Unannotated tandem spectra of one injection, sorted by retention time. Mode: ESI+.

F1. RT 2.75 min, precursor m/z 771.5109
<595.3950, 999>|<613.4031, 613>|<479.3076, 401>|<768.5202, 361>|<158.1286, 356>|<442.3036, 351>|<769.4804, 341>|<232.1508, 336>|<596.3927, 336>|<255.1435, 322>

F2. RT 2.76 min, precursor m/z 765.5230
<546.3605, 999>|<434.3089, 749>|<416.2966, 427>|<704.4576, 374>|<547.3714, 328>|<705.4582, 289>|<607.4175, 285>|<435.3158, 261>|<530.3660, 229>|<592.4017, 226>

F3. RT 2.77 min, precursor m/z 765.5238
<546.3599, 999>|<434.3088, 958>|<547.3616, 916>|<416.3016, 571>|<704.4604, 416>|<186.1477, 314>|<528.3510, 287>|<592.4055, 267>|<607.4108, 253>|<608.4178, 248>

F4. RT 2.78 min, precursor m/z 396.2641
<317.2078, 999>|<317.7137, 403>|<394.2092, 301>|<316.7080, 295>|<115.0739, 199>|<188.0880, 152>|<254.9625, 143>|<254.0559, 137>|<141.9719, 135>|<394.6896, 135>

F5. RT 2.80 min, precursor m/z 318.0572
<277.0757, 999>|<276.0363, 523>|<158.9780, 429>|<316.1764, 409>|<217.0600, 396>|<289.0544, 382>|<275.8711, 355>|<316.0647, 335>|<183.1011, 329>|<296.0662, 329>

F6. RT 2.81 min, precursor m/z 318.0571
<277.0787, 999>|<241.0961, 522>|<226.9604, 263>|<183.9339, 259>|<199.0286, 255>|<254.1786, 243>|<293.0391, 243>|<101.0409, 230>|<165.0701, 230>|<216.1259, 230>

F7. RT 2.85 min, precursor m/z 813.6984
<184.0719, 999>|<182.9126, 98>|<184.1471, 97>|<542.1351, 94>|<185.0776, 80>|<279.0292, 80>|<124.9984, 79>|<363.2932, 79>|<413.9749, 77>|<623.8691, 77>

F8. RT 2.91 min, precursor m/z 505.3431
<445.2983, 999>|<199.1268, 856>|<97.9944, 832>|<166.0896, 832>|<455.2444, 749>|<344.0523, 737>|<412.1231, 702>|<190.1592, 690>|<481.2491, 690>|<291.9604, 678>

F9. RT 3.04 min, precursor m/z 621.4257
<621.4180, 999>|<282.2089, 84>|<235.0917, 80>|<234.1774, 78>|<363.8018, 78>|<177.1073, 76>|<242.1137, 76>|<266.1670, 76>|<409.1521, 76>|<169.0980, 73>

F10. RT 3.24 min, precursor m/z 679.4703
<437.1929, 999>|<677.4395, 869>|<569.9244, 787>|<157.0871, 705>|<509.7128, 670>|<322.2787, 658>|<577.0042, 658>|<661.0047, 623>|<649.9669, 611>|<293.2400, 599>

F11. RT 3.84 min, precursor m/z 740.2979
<356.0557, 999>|<358.0554, 511>|<357.0587, 243>|<360.0503, 105>|<492.6018, 99>|<359.0667, 97>|<407.2199, 97>|<409.2363, 94>|<357.8907, 90>|<664.7645, 90>

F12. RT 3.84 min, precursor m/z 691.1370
<356.0579, 999>|<358.0550, 570>|<359.0594, 247>|<360.0518, 194>|<357.0607, 162>|<304.2608, 107>|<154.1635, 75>|<294.9425, 72>|<189.2002, 69>|<193.9059, 67>

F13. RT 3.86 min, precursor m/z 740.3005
<356.0591, 999>|<358.0529, 796>|<357.0603, 249>|<407.2155, 148>|<360.0507, 146>|<353.2764, 104>|<359.0550, 77>|<396.8707, 74>|<357.1009, 72>|<340.8567, 70>

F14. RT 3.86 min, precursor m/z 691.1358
<356.0578, 999>|<358.0537, 761>|<357.0615, 322>|<360.0515, 148>|<359.0592, 139>|<485.8428, 60>|<305.2090, 53>|<173.1317, 52>|<356.0002, 52>|<375.7336, 51>

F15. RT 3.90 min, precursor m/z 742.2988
<356.0562, 999>|<358.0533, 692>|<407.2173, 197>|<357.0576, 192>|<360.0529, 154>|<359.0565, 105>|<739.4665, 76>|<740.4707, 72>|<739.5042, 68>|<601.7223, 62>

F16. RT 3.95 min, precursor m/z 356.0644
<220.9314, 999>|<118.1591, 984>|<296.8829, 984>|<332.9615, 984>|<294.9698, 908>|<275.0455, 863>|<353.2472, 863>|<290.8939, 847>|<292.8721, 847>|<310.1223, 847>

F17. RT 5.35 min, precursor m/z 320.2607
<189.9561, 999>|<266.8585, 999>|<200.9839, 860>|<279.1021, 791>|<276.8929, 764>|<235.8943, 750>|<191.9410, 722>|<318.1621, 708>|<156.8079, 694>|<221.9113, 666>

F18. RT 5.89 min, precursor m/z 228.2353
<228.2323, 999>|<163.9405, 322>|<186.9568, 306>|<145.9307, 174>|<143.9368, 80>|<169.0461, 80>|<97.9688, 79>|<135.9487, 79>|<164.0626, 75>|<102.0915, 69>

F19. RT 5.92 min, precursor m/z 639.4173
<364.2819, 999>|<385.8581, 696>|<523.0222, 666>|<636.4927, 555>|<471.7513, 545>|<554.2930, 515>|<484.7645, 505>|<473.1610, 494>|<548.8542, 494>|<214.1154, 484>

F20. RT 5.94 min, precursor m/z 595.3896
<592.4370, 999>|<500.3416, 639>|<540.3808, 639>|<591.9093, 610>|<591.8318, 589>|<577.3387, 580>|<220.9285, 540>|<497.7727, 540>|<527.7922, 530>|<524.0236, 520>

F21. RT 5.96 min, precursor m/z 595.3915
<463.7096, 999>|<557.1775, 925>|<567.5997, 895>|<484.8760, 879>|<232.0449, 864>|<513.7229, 850>|<529.5810, 835>|<276.1454, 805>|<572.4018, 805>|<492.9508, 746>

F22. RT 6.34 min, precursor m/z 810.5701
<184.0728, 999>|<810.5607, 108>|<292.2326, 86>|<288.9226, 85>|<541.2325, 76>|<337.2593, 72>|<146.9842, 70>|<219.1756, 70>|<563.4081, 67>|<620.5346, 67>

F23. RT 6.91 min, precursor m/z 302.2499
<302.2458, 999>|<179.0879, 49>|<107.9693, 48>|<174.8981, 48>|<159.9629, 46>|<260.1704, 46>|<282.2717, 43>|<299.9661, 41>|<235.1130, 39>|<295.0487, 39>

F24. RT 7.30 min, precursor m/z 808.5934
<184.0724, 999>|<124.9984, 166>|<146.9779, 122>|<603.5305, 113>|<745.6885, 109>|<756.6102, 100>|<599.8644, 97>|<628.5939, 97>|<667.6042, 97>|<760.9945, 90>

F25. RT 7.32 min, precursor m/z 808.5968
<184.0724, 999>|<537.2499, 83>|<185.0752, 65>|<605.3295, 64>|<781.5648, 64>|<804.5353, 63>|<490.8769, 61>|<659.6041, 60>|<718.3772, 59>|<680.5175, 58>

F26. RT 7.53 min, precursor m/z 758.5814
<184.0721, 999>|<758.5713, 351>|<585.7779, 100>|<755.4487, 87>|<111.0777, 82>|<457.8969, 78>|<339.2904, 77>|<303.1408, 71>|<306.2768, 71>|<486.2417, 71>

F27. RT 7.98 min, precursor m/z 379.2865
<379.2815, 999>|<377.3126, 123>|<282.2021, 85>|<358.2336, 84>|<312.1967, 72>|<377.1349, 72>|<311.1851, 71>|<337.1205, 71>|<191.1373, 67>|<271.8972, 63>

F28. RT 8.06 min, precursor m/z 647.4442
<343.1950, 999>|<344.1978, 264>|<264.2683, 213>|<361.2059, 202>|<327.2169, 72>|<362.2062, 69>|<631.6298, 69>|<479.0046, 57>|<347.1945, 53>|<209.1169, 53>

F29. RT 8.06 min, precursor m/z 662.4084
<358.1572, 999>|<359.1617, 717>|<360.1639, 334>|<208.0166, 288>|<361.1678, 189>|<221.0260, 154>|<239.0341, 145>|<381.2983, 125>|<338.1350, 115>|<378.2952, 112>

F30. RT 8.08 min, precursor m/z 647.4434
<343.1943, 999>|<361.2068, 303>|<344.2010, 281>|<630.6091, 138>|<265.2691, 115>|<264.2701, 104>|<645.5411, 95>|<291.2307, 85>|<368.2443, 81>|<516.0444, 77>

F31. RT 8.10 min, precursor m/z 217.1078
<107.9323, 999>|<121.0422, 817>|<160.0512, 802>|<182.9883, 772>|<133.9300, 696>|<149.0126, 605>|<172.0891, 530>

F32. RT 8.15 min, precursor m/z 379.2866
<334.1576, 999>|<377.3212, 417>|<376.3159, 289>|<250.0887, 217>|<299.1603, 179>|<231.1155, 163>|<304.2124, 160>|<347.2038, 160>|<275.0952, 155>|<290.9213, 152>

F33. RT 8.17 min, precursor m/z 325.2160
<285.2756, 999>|<264.2399, 868>|<96.0955, 819>|<175.1141, 786>|<268.2324, 770>|<321.1933, 770>|<214.0954, 754>|<182.1657, 737>|<247.2269, 737>|<250.0880, 737>

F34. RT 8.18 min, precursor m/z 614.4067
<334.1588, 999>|<335.1660, 246>|<277.0907, 204>|<263.0862, 149>|<614.3990, 135>|<224.0508, 123>|<333.1670, 121>|<188.0093, 116>|<133.9807, 107>|<113.8524, 100>

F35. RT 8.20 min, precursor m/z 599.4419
<337.2026, 999>|<319.1958, 492>|<338.2093, 310>|<599.4377, 166>|<320.2350, 119>|<266.1479, 107>|<315.1924, 105>|<597.3830, 102>|<310.1021, 97>|<320.1282, 97>

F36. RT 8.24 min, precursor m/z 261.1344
<259.1130, 999>|<259.0807, 454>|<149.0197, 411>|<200.9701, 376>|<231.8905, 369>|<256.8629, 354>|<119.1149, 333>|<232.0753, 333>|<192.9376, 305>|<148.0862, 291>

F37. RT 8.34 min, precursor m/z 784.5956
<184.0733, 999>|<782.5651, 303>|<185.0816, 100>|<781.5439, 88>|<263.1309, 83>|<780.5612, 75>|<573.1873, 73>|<782.2211, 71>|<153.8721, 70>|<98.9856, 69>

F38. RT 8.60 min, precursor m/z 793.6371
<408.3083, 999>|<250.1772, 592>|<221.1748, 406>|<409.3105, 304>|<266.1732, 217>|<362.3001, 160>|<222.1797, 129>|<251.1797, 115>|<184.0702, 97>|<249.1667, 84>

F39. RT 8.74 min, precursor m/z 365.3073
<158.9630, 999>|<363.1265, 746>|<363.1682, 689>|<187.1507, 677>|<362.2513, 655>|<124.1258, 643>|<226.9457, 643>|<297.1022, 643>|<301.8158, 631>|<161.1300, 597>

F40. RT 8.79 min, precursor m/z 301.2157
<301.2112, 999>|<258.2524, 797>|<257.2493, 576>|<240.2400, 203>|<276.2580, 189>|<259.2550, 161>|<241.2447, 67>|<119.8609, 60>|<200.9646, 60>|<150.1359, 59>

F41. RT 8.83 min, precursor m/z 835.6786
<652.5948, 999>|<653.5999, 556>|<184.0733, 432>|<776.5860, 262>|<146.9789, 235>|<777.5971, 228>|<654.6074, 222>|<453.2633, 172>|<779.6095, 156>|<127.8480, 145>

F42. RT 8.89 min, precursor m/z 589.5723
<306.2769, 999>|<307.2784, 229>|<308.2819, 122>|<426.3129, 106>|<426.8159, 65>|<305.1359, 60>|<225.1058, 55>|<306.2003, 52>|<262.9276, 50>|<357.7101, 50>

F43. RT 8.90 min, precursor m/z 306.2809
<306.2773, 999>|<131.9684, 132>|<140.1077, 120>|<217.9665, 120>|<277.0321, 117>|<272.9116, 115>|<280.3267, 111>|<290.1106, 98>|<160.9709, 96>|<174.0963, 96>

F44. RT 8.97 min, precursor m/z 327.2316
<327.2269, 999>|<266.2556, 197>|<247.2417, 124>|<265.2537, 91>|<227.1855, 65>|<300.7248, 62>|<154.1390, 60>|<136.1216, 59>|<253.0857, 54>|<111.1157, 53>

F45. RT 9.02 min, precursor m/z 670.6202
<667.4030, 999>|<463.1942, 836>|<327.2244, 826>|<361.2182, 771>|<653.4564, 771>|<297.1334, 663>|<211.1592, 641>|<652.3888, 630>|<623.5017, 587>|<171.1193, 576>

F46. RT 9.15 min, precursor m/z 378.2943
<341.2997, 999>|<267.2648, 795>|<359.3297, 540>|<341.2311, 372>|<188.8253, 366>|<376.2011, 366>|<171.1374, 360>|<342.3103, 360>|<153.0341, 354>|<360.3174, 348>

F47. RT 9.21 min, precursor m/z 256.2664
<256.2647, 999>|<120.8320, 94>|<111.1156, 84>|<214.9081, 84>|<173.8761, 79>|<185.1231, 79>|<221.2304, 79>|<132.1651, 77>|<160.1265, 77>|<238.2533, 73>

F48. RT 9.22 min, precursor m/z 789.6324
<184.0732, 999>|<787.6713, 156>|<787.6053, 154>|<786.6004, 93>|<430.9157, 89>|<146.9770, 68>|<786.9809, 67>|<186.0816, 61>|<785.5850, 59>|<279.2720, 57>

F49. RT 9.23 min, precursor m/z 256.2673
<256.2636, 999>|<238.2533, 38>|<174.8794, 28>|<187.0253, 28>|<172.9091, 27>|<156.8976, 26>|<214.2113, 24>|<158.0361, 23>|<165.1601, 23>|<104.0243, 23>

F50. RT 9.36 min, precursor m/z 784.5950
<184.0731, 999>|<784.5865, 234>|<185.0789, 128>|<782.5610, 90>|<124.9985, 61>|<365.2985, 46>|<719.3432, 45>|<358.0078, 41>|<503.3327, 41>|<238.7573, 40>

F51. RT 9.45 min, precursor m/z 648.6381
<630.6176, 999>|<264.2682, 950>|<631.6166, 537>|<265.2766, 252>|<632.6260, 218>|<252.2675, 212>|<282.2786, 193>|<612.6083, 161>|<645.5433, 143>|<646.5343, 125>

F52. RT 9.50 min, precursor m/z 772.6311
<184.0723, 999>|<339.2877, 362>|<772.6197, 266>|<313.2889, 111>|<122.0554, 107>|<326.8727, 98>|<96.1304, 95>|<165.0554, 93>|<265.2491, 90>|<634.8747, 90>

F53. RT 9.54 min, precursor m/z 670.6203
<226.9482, 999>|<239.0029, 912>|<631.0849, 854>|<235.1675, 839>|<626.7790, 839>|<225.0430, 811>|<262.9242, 811>|<221.9705, 781>|<276.1253, 767>|<315.1984, 738>

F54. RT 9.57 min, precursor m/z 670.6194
<670.6097, 999>|<667.3996, 127>|<467.1478, 60>|<667.4453, 60>|<283.2559, 59>|<443.2605, 59>|<526.0754, 58>|<184.0758, 57>|<430.9405, 57>|<651.9724, 57>

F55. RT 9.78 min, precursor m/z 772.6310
<184.0724, 999>|<339.2850, 364>|<337.2709, 174>|<340.2941, 170>|<124.9986, 109>|<341.3037, 100>|<628.5497, 100>|<770.5049, 83>|<498.9298, 75>|<769.4377, 73>

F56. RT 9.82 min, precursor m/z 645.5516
<630.6176, 999>|<264.2685, 994>|<252.2662, 412>|<631.6158, 272>|<283.2821, 203>|<265.2668, 145>|<606.3774, 116>|<178.9201, 112>|<241.3031, 110>|<565.1375, 106>

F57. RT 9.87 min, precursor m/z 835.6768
<835.6648, 999>|<652.6003, 632>|<653.6008, 328>|<776.5901, 195>|<146.9809, 139>|<777.5935, 129>|<184.0731, 101>|<301.7121, 93>|<652.6529, 93>|<654.6052, 81>

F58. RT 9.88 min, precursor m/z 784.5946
<184.0731, 999>|<782.5621, 159>|<780.5520, 80>|<781.5501, 61>|<146.9784, 52>|<597.4889, 45>|<307.1028, 44>|<641.0306, 44>|<781.6096, 43>|<109.1446, 42>

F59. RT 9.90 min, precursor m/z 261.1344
<195.1046, 999>|<259.2149, 887>|<199.1381, 802>|<217.1479, 760>|<187.1371, 704>|<214.1038, 704>|<130.0488, 675>|<107.0698, 605>

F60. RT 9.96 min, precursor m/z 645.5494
<630.6179, 999>|<264.2694, 935>|<631.6174, 571>|<265.2720, 419>|<282.2773, 310>|<252.2681, 255>|<612.6047, 232>|<642.5773, 223>|<613.6111, 184>|<643.5935, 161>

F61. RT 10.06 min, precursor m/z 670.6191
<670.6094, 999>|<668.4047, 90>|<226.9514, 76>|<430.9169, 66>|<401.9308, 45>|<667.4095, 44>|<666.8900, 42>|<206.8277, 37>|<668.1925, 35>|<599.3676, 34>

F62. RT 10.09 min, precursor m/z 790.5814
<184.0731, 999>|<787.6740, 305>|<788.6727, 231>|<788.6060, 183>|<787.6056, 152>|<226.9484, 124>|<786.5874, 118>|<786.6456, 108>|<731.5031, 94>|<687.4795, 91>

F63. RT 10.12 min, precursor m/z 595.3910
<565.8286, 999>|<525.2904, 985>|<371.1700, 930>|<592.4036, 930>|<325.0624, 916>|<288.9463, 791>|<459.6829, 791>|<535.2598, 735>|<293.1653, 708>|<120.1332, 694>

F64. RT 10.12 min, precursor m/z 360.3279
<360.3243, 999>|<226.9531, 168>|<158.9618, 97>|<192.2280, 65>|<170.0644, 64>|<253.2597, 63>|<249.2563, 62>|<191.8145, 61>|<309.3173, 58>|<138.1343, 55>

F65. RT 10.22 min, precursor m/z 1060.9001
<670.6120, 999>|<671.6129, 498>|<672.6108, 272>|<413.2670, 204>|<699.8260, 97>|<414.2801, 90>|<668.5217, 83>|<652.6087, 82>|<177.8868, 78>|<573.2269, 78>

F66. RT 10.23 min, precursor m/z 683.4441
<681.4417, 999>|<644.2944, 696>|<612.8180, 666>|<258.9622, 616>|<248.1661, 555>|<545.8110, 545>|<680.5287, 545>|<226.9533, 535>|<305.1503, 535>|<625.4115, 525>

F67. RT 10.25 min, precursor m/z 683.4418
<614.4810, 999>|<443.4699, 828>|<250.0279, 804>|<349.1118, 743>|<643.2930, 719>|<447.0215, 707>|<226.9526, 646>|<430.9239, 622>|<434.8521, 622>|<679.4490, 622>

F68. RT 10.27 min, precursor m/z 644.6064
<264.2668, 999>|<630.6155, 743>|<631.6244, 163>|<282.2805, 143>|<612.6168, 141>|<265.2740, 135>|<252.2713, 98>|<288.2399, 92>|<263.2892, 87>|<642.9360, 85>

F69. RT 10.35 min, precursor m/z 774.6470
<184.0721, 999>|<771.4839, 596>|<774.6401, 405>|<339.2872, 351>|<772.4998, 287>|<340.2957, 201>|<338.2647, 168>|<772.6080, 144>|<430.9019, 102>|<603.5345, 102>

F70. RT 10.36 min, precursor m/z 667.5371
<665.4325, 999>|<283.2697, 746>|<228.0978, 712>|<459.9600, 666>|<125.1319, 654>|<216.9193, 643>|<259.1284, 643>|<624.0880, 643>|<293.1686, 608>|<115.0762, 586>

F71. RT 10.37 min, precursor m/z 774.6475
<184.0725, 999>|<772.4857, 332>|<771.4846, 331>|<339.2863, 290>|<158.9645, 113>|<337.2764, 110>|<772.6157, 105>|<340.2922, 84>|<706.4930, 77>|<670.6194, 76>

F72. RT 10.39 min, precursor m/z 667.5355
<158.9667, 999>|<226.9507, 999>|<145.1088, 887>|<663.8522, 887>|<404.6932, 824>|<430.9115, 787>|<403.9411, 774>|<308.9430, 749>|<623.4720, 749>|<252.2696, 737>

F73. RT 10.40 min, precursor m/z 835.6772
<652.5995, 999>|<835.6658, 980>|<653.6005, 809>|<146.9829, 237>|<776.5897, 211>|<184.0753, 113>|<226.9507, 107>|<654.6042, 98>|<566.8836, 96>|<833.5909, 95>

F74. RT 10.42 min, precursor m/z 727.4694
<727.4612, 999>|<642.2955, 120>|<608.8640, 119>|<638.7356, 108>|<564.4426, 105>|<498.9144, 103>|<339.2828, 97>|<155.0120, 93>|<661.7725, 86>|<146.9783, 85>

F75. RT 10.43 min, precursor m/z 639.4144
<639.4096, 999>|<637.2180, 132>|<226.9517, 122>|<569.4403, 122>|<586.6357, 122>|<308.9779, 120>|<420.8852, 113>|<572.9208, 113>|<217.9696, 107>|<465.2576, 107>

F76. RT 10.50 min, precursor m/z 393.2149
<184.0746, 999>|<264.2647, 686>|<391.1893, 644>|<117.0093, 601>|<224.1725, 576>|<269.0536, 525>|<149.0221, 517>|<216.9222, 508>|<341.3600, 457>|<275.1049, 449>

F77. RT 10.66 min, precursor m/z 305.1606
<129.9920, 999>|<303.0970, 881>|<303.1289, 822>|<248.9655, 618>|<180.8627, 449>|<281.0500, 440>|<275.1148, 398>|<303.1893, 390>|<296.9070, 381>|<303.0612, 381>

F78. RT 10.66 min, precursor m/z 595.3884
<525.2860, 999>|<593.4459, 899>|<441.3062, 732>|<348.1866, 722>|<236.9865, 711>|<265.9558, 677>|<440.2452, 677>|<579.2668, 622>|<362.9288, 611>|<173.0751, 599>

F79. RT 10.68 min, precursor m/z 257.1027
<257.0988, 999>|<255.1682, 72>|<171.1038, 67>|<149.8808, 63>|<205.0349, 52>|<166.0718, 51>|<189.0772, 51>|<183.1335, 47>|<239.1464, 47>

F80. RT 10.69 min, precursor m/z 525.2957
<522.3018, 999>|<522.5933, 832>|<523.5929, 730>|<499.2391, 638>|<298.3557, 620>|<413.0367, 601>|<320.8686, 564>|<95.0839, 536>|<311.6978, 527>|<349.9750, 508>

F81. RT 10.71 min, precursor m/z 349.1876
<349.1830, 999>|<310.2842, 79>|<339.1771, 77>|<167.0400, 74>|<129.9832, 69>|<330.2740, 63>|<239.9302, 59>|<128.1502, 57>|<254.9885, 53>|<347.1671, 53>

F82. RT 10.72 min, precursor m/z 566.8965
<226.9504, 999>|<362.9255, 841>|<158.9634, 375>|<430.9182, 306>|<544.6499, 250>|<417.1554, 233>|<161.1353, 214>|<303.2316, 207>|<151.8677, 204>|<431.9287, 187>

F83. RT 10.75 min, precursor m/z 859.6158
<441.2973, 999>|<442.2997, 315>|<443.3040, 80>|<856.5868, 24>|<459.3065, 21>|<316.1593, 20>|<315.1578, 18>|<220.1665, 18>|<444.6693, 18>|<444.3044, 17>

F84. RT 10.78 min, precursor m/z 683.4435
<683.4368, 999>|<129.9899, 137>|<352.9139, 116>|<177.0173, 98>|<411.2272, 85>|<616.3688, 85>|<681.4326, 85>|<341.0148, 83>|<503.3014, 83>|<605.3544, 79>

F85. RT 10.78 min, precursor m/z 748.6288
<184.0715, 999>|<748.6186, 235>|<226.9479, 184>|<333.1507, 164>|<185.0771, 160>|<313.2730, 139>|<679.4285, 123>|<389.3329, 119>|<612.5517, 117>|<459.3759, 111>

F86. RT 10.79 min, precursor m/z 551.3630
<441.2941, 999>|<481.2698, 947>|<548.3606, 865>|<548.8826, 762>|<232.1329, 711>|<165.0606, 628>|<349.1863, 577>|<373.1928, 567>|<465.2449, 567>|<166.0846, 556>

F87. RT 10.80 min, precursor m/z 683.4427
<683.4346, 999>|<681.4394, 87>|<478.9391, 74>|<680.4298, 74>|<226.9449, 70>|<158.9681, 67>|<326.8981, 67>|<227.9507, 65>|<242.9316, 65>|<312.3022, 65>

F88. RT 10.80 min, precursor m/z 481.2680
<441.2984, 999>|<481.2620, 667>|<442.2999, 301>|<443.3078, 141>|<478.2906, 111>|<420.4937, 75>|<478.7955, 62>|<479.3180, 59>|<379.1739, 57>|<393.2054, 56>

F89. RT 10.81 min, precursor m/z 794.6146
<184.0747, 999>|<794.6058, 571>|<146.9831, 291>|<790.5734, 263>|<459.2504, 255>|<791.5670, 241>|<727.4512, 235>|<441.2328, 228>|<339.2852, 216>|<185.0733, 210>

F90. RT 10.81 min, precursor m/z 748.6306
<184.0725, 999>|<186.0800, 153>|<200.9571, 145>|<265.9594, 129>|<746.5863, 104>|<158.8376, 84>|<276.2746, 84>|<639.5407, 82>|<184.0096, 79>|<299.0744, 79>

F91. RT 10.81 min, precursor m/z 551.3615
<551.3562, 999>|<481.2655, 140>|<549.2883, 103>|<441.3006, 101>|<541.3392, 101>|<391.1802, 100>|<520.3280, 100>|<465.2493, 92>|<469.2057, 89>|<527.9390, 89>

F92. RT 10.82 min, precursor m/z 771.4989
<184.0735, 999>|<226.9501, 287>|<768.5892, 245>|<769.5962, 233>|<498.9066, 216>|<441.2993, 198>|<430.9096, 158>|<185.0798, 145>|<158.9626, 126>|<339.2905, 121>

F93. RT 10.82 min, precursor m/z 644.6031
<644.5941, 999>|<264.2700, 603>|<630.6198, 381>|<631.6301, 273>|<341.3066, 177>|<283.2596, 170>|<642.3685, 170>|<640.4115, 157>|<639.7780, 131>|<641.4156, 123>

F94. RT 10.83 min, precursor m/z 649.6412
<264.2679, 999>|<630.6194, 631>|<631.6237, 360>|<252.2672, 277>|<612.6058, 221>|<362.9330, 156>|<632.6203, 155>|<265.2684, 147>|<629.6077, 121>|<282.2799, 107>

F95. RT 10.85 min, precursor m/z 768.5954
<184.0723, 999>|<226.9506, 793>|<768.5905, 628>|<766.5437, 360>|<765.5524, 302>|<158.9650, 255>|<749.5068, 252>|<634.8741, 241>|<566.8901, 203>|<331.1822, 198>

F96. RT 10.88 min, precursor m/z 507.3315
<507.3274, 999>|<441.2975, 272>|<421.2204, 159>|<330.9720, 147>|<437.2370, 145>|<311.7014, 123>|<441.9341, 123>|<171.0570, 121>|<480.2726, 118>|<161.0393, 116>

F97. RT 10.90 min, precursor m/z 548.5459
<481.2585, 999>|<217.0984, 447>|<226.9517, 417>|<287.1458, 411>|<130.1630, 392>|<442.2939, 392>|<264.2695, 386>|<523.6147, 386>|<481.4026, 380>|<129.9900, 368>

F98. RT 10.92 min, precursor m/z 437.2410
<171.0960, 999>|<354.1896, 982>|<192.0295, 931>|<167.0347, 896>|<267.1189, 896>|<305.1501, 896>|<435.1303, 878>|<434.2178, 861>|<417.2606, 844>|<251.9917, 827>

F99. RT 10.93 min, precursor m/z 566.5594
<264.2662, 999>|<548.5389, 978>|<549.5388, 596>|<226.9512, 467>|<430.9145, 417>|<282.2797, 264>|<158.9652, 253>|<362.9262, 251>|<236.2431, 187>|<265.2703, 172>

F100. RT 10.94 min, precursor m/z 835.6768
<835.6656, 999>|<652.5981, 768>|<653.5990, 424>|<776.5858, 407>|<226.9498, 295>|<777.5992, 184>|<184.0722, 177>|<654.6091, 147>|<146.9825, 142>|<778.5946, 129>

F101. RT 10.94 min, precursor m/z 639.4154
<400.8920, 999>|<227.9506, 807>|<637.4850, 742>|<283.2580, 730>|<567.2112, 704>|<629.4125, 692>|<635.4615, 692>|<568.8423, 679>|<372.9660, 666>|<635.9280, 666>

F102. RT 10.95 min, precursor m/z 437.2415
<434.1223, 999>|<162.9992, 983>|<427.3054, 983>|<253.1299, 952>|<139.0736, 921>|<243.9404, 812>|<434.2144, 781>|<435.2464, 765>|<184.0743, 749>|<303.1411, 734>

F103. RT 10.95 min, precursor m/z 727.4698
<727.4597, 999>|<588.5281, 186>|<724.5335, 115>|<410.2675, 89>|<262.1863, 86>|<264.0969, 85>|<217.1040, 84>|<661.4656, 84>|<368.9617, 80>|<291.2302, 78>

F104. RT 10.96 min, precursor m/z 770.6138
<184.0729, 999>|<339.2930, 330>|<226.9532, 268>|<362.9293, 242>|<711.5263, 231>|<768.5896, 210>|<430.9088, 175>|<712.5265, 175>|<702.8623, 172>|<766.5283, 155>

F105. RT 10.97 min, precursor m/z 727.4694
<588.5269, 999>|<589.5342, 999>|<725.4364, 999>|<725.4908, 931>|<545.4113, 904>|<339.3235, 891>|<723.4940, 850>|<433.9403, 837>|<710.7465, 770>|<725.2842, 756>

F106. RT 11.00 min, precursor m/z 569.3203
<548.5368, 999>|<264.2685, 755>|<569.3131, 610>|<226.9494, 277>|<265.2733, 277>|<549.5484, 244>|<252.2679, 178>|<550.5482, 156>|<283.2809, 145>|<362.9196, 134>

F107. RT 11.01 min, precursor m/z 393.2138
<393.2092, 999>|<184.0677, 101>|<264.2712, 99>|<391.1915, 95>|<319.1882, 73>|<391.3055, 73>|<224.1694, 64>|<358.7152, 64>|<110.0359, 62>|<290.2426, 59>

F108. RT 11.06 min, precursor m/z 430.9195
<226.9521, 999>|<429.3175, 508>|<149.0255, 194>|<158.9628, 135>|<141.1652, 100>|<294.9354, 98>|<429.1761, 97>|<415.2553, 81>|<227.9579, 73>|<307.1979, 65>

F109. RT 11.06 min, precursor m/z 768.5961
<226.9532, 999>|<184.0736, 790>|<498.9072, 758>|<768.5972, 693>|<766.5331, 657>|<430.9113, 476>|<146.9798, 346>|<766.6169, 339>|<313.2707, 289>|<765.1710, 263>

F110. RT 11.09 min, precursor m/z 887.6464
<455.3138, 999>|<456.3119, 332>|<457.3235, 162>|<885.6826, 161>|<265.9612, 141>|<887.6583, 107>|<885.3265, 106>|<820.5162, 102>|<819.5201, 91>|<441.3037, 85>

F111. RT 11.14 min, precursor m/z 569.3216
<569.3132, 999>|<264.2702, 279>|<226.9528, 232>|<362.9247, 230>|<265.2683, 211>|<548.5397, 188>|<236.2362, 161>|<282.2791, 134>|<363.9324, 125>|<158.9636, 116>

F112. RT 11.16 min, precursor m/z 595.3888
<595.3819, 999>|<574.5549, 153>|<525.2810, 100>|<592.3825, 80>|<575.5630, 77>|<526.3237, 74>|<481.9355, 69>|<511.2917, 69>|<158.9682, 68>|<526.2839, 68>

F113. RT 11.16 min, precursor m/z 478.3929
<441.2969, 999>|<476.3201, 611>|<459.2748, 568>|<122.0974, 560>|<196.9993, 560>|<133.0845, 551>|<446.0804, 500>|<304.9767, 482>|<232.1029, 465>|<475.8099, 465>

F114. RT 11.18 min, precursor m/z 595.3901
<525.2892, 999>|<593.3517, 325>|<305.8356, 301>|<401.9410, 296>|<155.1411, 292>|<165.9285, 292>|<170.0880, 287>|<294.9398, 282>|<147.0665, 277>|<165.1733, 272>

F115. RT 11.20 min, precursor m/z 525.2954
<522.5972, 999>|<455.3098, 639>|<490.3179, 585>|<481.0098, 558>|<111.0192, 549>|<170.0490, 513>|<346.0226, 504>|<313.1820, 486>|<388.8506, 468>|<523.1686, 468>

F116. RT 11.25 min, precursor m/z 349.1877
<349.1833, 999>|<347.1673, 177>|<347.1321, 117>|<215.1795, 61>|<169.0463, 54>|<183.0958, 53>|<216.9224, 43>|<243.0991, 42>|<279.1424, 42>|<347.0816, 41>

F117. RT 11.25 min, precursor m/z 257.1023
<257.0995, 999>|<167.0868, 116>|<229.1869, 93>|<177.9370, 89>|<165.0760, 83>|<173.0769, 83>|<175.0350, 79>|<239.1477, 73>|<205.0406, 72>|<226.2627, 71>

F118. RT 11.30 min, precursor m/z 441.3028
<438.2362, 999>|<438.5004, 705>|<439.5027, 626>|<439.2949, 522>|<439.3363, 447>|<306.9038, 303>|<407.2129, 298>|<293.9728, 288>|<295.1030, 288>|<201.0347, 283>

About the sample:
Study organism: Homo sapiens
MS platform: maXis
Preparation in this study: Samples extracted with ethyl acetate or methanol; analysed by LC-MS/MS on a maXis qTOF instrument.
Run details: extract: ethyl acetate; clinical group: cystic fibrosis
Data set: Lung cysticFibrosis tandemMS
